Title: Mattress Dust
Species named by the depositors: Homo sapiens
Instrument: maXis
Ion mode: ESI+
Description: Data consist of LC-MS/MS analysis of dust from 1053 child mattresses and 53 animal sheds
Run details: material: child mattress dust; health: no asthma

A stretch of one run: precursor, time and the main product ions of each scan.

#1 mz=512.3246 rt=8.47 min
<peaks>
(144.0742,0.024)
(166.0864,0.027)
(177.1109,0.051)
(221.1379,0.032)
(289.1648,0.030)
(333.1839,0.023)
(377.2104,0.033)
(509.3126,0.038)
(509.8177,0.053)
(512.3229,1.000)
</peaks>

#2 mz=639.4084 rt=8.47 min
<peaks>
(639.4067,1.000)
(639.5073,0.046)
</peaks>

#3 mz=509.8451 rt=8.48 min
<peaks>
(127.0334,0.049)
(133.0862,0.070)
(144.0781,0.032)
(166.0924,0.031)
(171.0660,0.037)
(177.1103,0.069)
(377.2220,0.031)
(433.1871,0.050)
(507.3296,1.000)
(508.3317,0.482)
</peaks>

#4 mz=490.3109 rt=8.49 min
<peaks>
(133.0871,0.052)
(177.1113,0.049)
(289.1636,0.046)
(385.2586,0.030)
(487.3028,0.031)
(487.3658,0.108)
(487.8008,0.111)
(488.3660,0.035)
(490.3090,1.000)
</peaks>

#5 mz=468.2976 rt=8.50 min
<peaks>
(133.0871,0.090)
(144.0829,0.058)
(177.1133,0.073)
(289.1650,0.048)
(465.3051,0.109)
(465.7841,0.077)
(468.2964,1.000)
</peaks>

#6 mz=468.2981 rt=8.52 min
<peaks>
(133.0857,0.061)
(144.0845,0.048)
(177.1163,0.039)
(385.1758,0.049)
(465.3009,0.087)
(466.3111,0.066)
(468.2974,1.000)
</peaks>

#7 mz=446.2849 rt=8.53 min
<peaks>
(133.0860,0.088)
(177.1198,0.099)
(443.2821,0.093)
(443.3382,0.119)
(443.7821,0.065)
(444.3303,0.174)
(446.2855,1.000)
</peaks>

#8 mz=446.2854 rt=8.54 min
<peaks>
(443.3355,0.249)
(443.7764,0.143)
(444.3445,0.227)
(446.2878,1.000)
</peaks>

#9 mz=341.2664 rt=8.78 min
<peaks>
(283.2609,0.130)
(341.2654,1.000)
</peaks>

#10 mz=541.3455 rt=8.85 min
<peaks>
(133.0855,0.059)
(144.0770,0.054)
(177.1135,0.053)
(283.2616,0.041)
(333.1821,0.037)
(340.3182,0.035)
(377.2183,0.046)
(541.3453,1.000)
</peaks>

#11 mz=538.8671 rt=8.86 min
<peaks>
(133.0892,1.000)
(166.0863,0.426)
(177.1108,0.707)
(221.1412,0.562)
(283.2662,0.442)
(331.1801,0.438)
(333.1879,0.787)
(340.3191,0.466)
</peaks>

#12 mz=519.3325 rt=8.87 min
<peaks>
(133.0847,0.038)
(144.0754,0.066)
(162.9928,0.047)
(177.1099,0.047)
(180.9995,0.039)
(182.9952,0.023)
(333.1873,0.031)
(359.2052,0.037)
(375.2155,0.042)
(377.2152,0.029)
(516.8187,0.024)
(517.3706,0.499)
(519.3320,1.000)
</peaks>

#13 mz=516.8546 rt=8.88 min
<peaks>
(133.0885,0.333)
(134.0857,0.302)
(144.0786,1.000)
(166.0910,0.415)
(177.1111,0.708)
(188.1084,0.406)
(221.1400,0.359)
(289.1672,0.560)
(333.1931,0.501)
(377.2111,0.437)
(399.2699,0.333)
</peaks>

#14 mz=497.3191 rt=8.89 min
<peaks>
(133.0865,0.048)
(144.0744,0.056)
(177.1126,0.049)
(333.1852,0.090)
(377.2163,0.047)
(427.2111,0.037)
(428.2170,0.036)
(494.3126,0.043)
(494.8239,0.039)
(497.3177,1.000)
</peaks>

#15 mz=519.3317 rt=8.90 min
<peaks>
(144.0772,0.048)
(162.9903,0.082)
(333.1841,0.069)
(359.2088,0.066)
(375.2184,0.060)
(481.2655,0.052)
(517.3692,0.416)
(519.3315,1.000)
</peaks>

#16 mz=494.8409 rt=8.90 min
<peaks>
(133.0857,1.000)
(144.0762,0.295)
(177.1108,0.708)
(221.1364,0.263)
(277.0972,0.309)
(289.1637,0.265)
(333.1873,0.477)
(376.2048,0.293)
(377.2165,0.336)
(427.2133,0.740)
(429.2164,0.253)
(443.2949,0.244)
</peaks>

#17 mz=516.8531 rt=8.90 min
<peaks>
(133.0842,0.885)
(144.0775,0.914)
(333.1920,1.000)
(375.2143,0.921)
</peaks>

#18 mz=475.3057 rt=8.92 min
<peaks>
(133.0865,0.069)
(177.1163,0.039)
(221.1389,0.042)
(333.1899,0.060)
(377.2138,0.046)
(463.2452,0.026)
(472.2910,0.027)
(472.8118,0.028)
(473.2885,0.031)
(473.3474,0.184)
(475.3059,1.000)
</peaks>

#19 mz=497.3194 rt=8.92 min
<peaks>
(144.0755,0.060)
(177.1102,0.070)
(333.1892,0.052)
(427.2048,0.078)
(494.3019,0.056)
(494.8108,0.058)
(495.3060,0.058)
(497.3197,1.000)
</peaks>

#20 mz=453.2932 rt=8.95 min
<peaks>
(133.0838,0.071)
(144.0732,0.049)
(289.1567,0.061)
(377.2125,0.048)
(450.2743,0.041)
(450.7820,0.058)
(453.2928,1.000)
</peaks>

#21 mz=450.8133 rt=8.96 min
<peaks>
(144.0752,0.072)
(333.1858,0.089)
(369.2967,1.000)
(370.3015,0.235)
(375.2019,0.069)
(377.2086,0.089)
</peaks>

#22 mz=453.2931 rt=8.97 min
<peaks>
(369.2925,0.117)
(370.3008,0.203)
(371.3049,0.087)
(377.2205,0.059)
(450.2968,0.074)
(450.7885,0.079)
(453.2925,1.000)
</peaks>

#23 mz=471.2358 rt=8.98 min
<peaks>
(142.9380,0.179)
(391.2816,0.032)
(392.2730,0.037)
(471.2349,1.000)
</peaks>

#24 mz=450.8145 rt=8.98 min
<peaks>
(369.2971,1.000)
(370.3001,0.261)
(371.2965,0.059)
</peaks>

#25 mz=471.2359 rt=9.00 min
<peaks>
(142.9386,0.125)
(391.2815,0.065)
(471.2363,1.000)
</peaks>

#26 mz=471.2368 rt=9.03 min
<peaks>
(142.9404,0.191)
(471.2368,1.000)
</peaks>

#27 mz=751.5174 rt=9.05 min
<peaks>
(751.5174,1.000)
</peaks>

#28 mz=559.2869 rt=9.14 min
<peaks>
(439.3333,0.077)
(440.3441,0.047)
(559.2863,1.000)
</peaks>

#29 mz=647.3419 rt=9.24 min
<peaks>
(283.2627,0.027)
(527.3951,0.074)
(528.4041,0.035)
(567.3804,0.028)
(647.3416,1.000)
</peaks>

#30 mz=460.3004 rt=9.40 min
<peaks>
(457.3073,0.143)
(457.3476,0.190)
(458.3528,0.161)
(460.2988,1.000)
</peaks>
